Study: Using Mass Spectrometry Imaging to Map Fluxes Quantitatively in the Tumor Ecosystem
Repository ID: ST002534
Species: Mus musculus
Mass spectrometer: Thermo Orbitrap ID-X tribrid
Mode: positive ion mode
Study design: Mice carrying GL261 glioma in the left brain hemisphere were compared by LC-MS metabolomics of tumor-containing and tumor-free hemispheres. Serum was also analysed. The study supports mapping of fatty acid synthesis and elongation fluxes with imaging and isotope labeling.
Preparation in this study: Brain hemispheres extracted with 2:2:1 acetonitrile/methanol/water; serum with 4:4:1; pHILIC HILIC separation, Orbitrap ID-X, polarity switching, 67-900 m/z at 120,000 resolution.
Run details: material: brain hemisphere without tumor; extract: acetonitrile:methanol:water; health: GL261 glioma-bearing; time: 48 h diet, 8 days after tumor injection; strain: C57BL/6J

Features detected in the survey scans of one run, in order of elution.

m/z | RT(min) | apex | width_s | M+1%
132.066 | 6.82 | 7.9e3 | 5 | -
85.028 | 6.82 | 4.1e3 | 13 | -
304.300 | 6.82 | 3.9e3 | 39 | -
127.073 | 6.85 | 3.2e4 | 13 | -
116.143 | 6.85 | 2.7e4 | 7 | -
136.062 | 6.85 | 2.4e4 | 14 | -
105.045 | 6.85 | 2.4e4 | 22 | -
90.091 | 6.85 | 2.2e4 | 28 | -
176.962 | 6.85 | 2.0e4 | 13 | -
190.107 | 6.85 | 1.9e4 | 7 | -
133.074 | 6.85 | 1.8e4 | 9 | -
112.050 | 6.85 | 1.7e4 | 7 | -
704.171 | 6.85 | 1.3e4 | 7 | -
234.077 | 6.85 | 1.2e4 | 22 | -
294.040 | 6.85 | 1.0e4 | 11 | -
298.101 | 6.85 | 1.0e4 | 7 | -
198.086 | 6.85 | 9.3e3 | 11 | -
253.008 | 6.85 | 8.1e3 | 9 | -
164.082 | 6.85 | 5.9e3 | 9 | -
88.076 | 6.85 | 5.8e3 | 14 | -
111.055 | 6.85 | 5.1e3 | 16 | -
163.133 | 6.85 | 3.6e3 | 26 | -
255.064 | 6.88 | 2.4e4 | 9 | -
249.096 | 6.88 | 2.2e4 | 9 | -
181.109 | 6.88 | 2.0e4 | 7 | -
511.097 | 6.88 | 1.9e4 | 9 | -
95.060 | 6.88 | 1.7e4 | 33 | -
176.971 | 6.88 | 1.6e4 | 21 | -
93.045 | 6.88 | 1.6e4 | 16 | -
775.135 | 6.88 | 1.5e4 | 9 | -
170.092 | 6.88 | 1.5e4 | 25 | -
209.103 | 6.88 | 1.4e4 | 11 | -
121.086 | 6.88 | 1.1e4 | 11 | -
309.129 | 6.88 | 1.1e4 | 9 | -
325.106 | 6.88 | 1.1e4 | 9 | -
393.329 | 6.88 | 1.0e4 | 16 | -
124.087 | 6.88 | 8.2e3 | 20 | -
259.092 | 6.88 | 7.9e3 | 11 | -
123.100 | 6.88 | 7.4e3 | 13 | -
152.082 | 6.88 | 5.6e3 | 17 | -
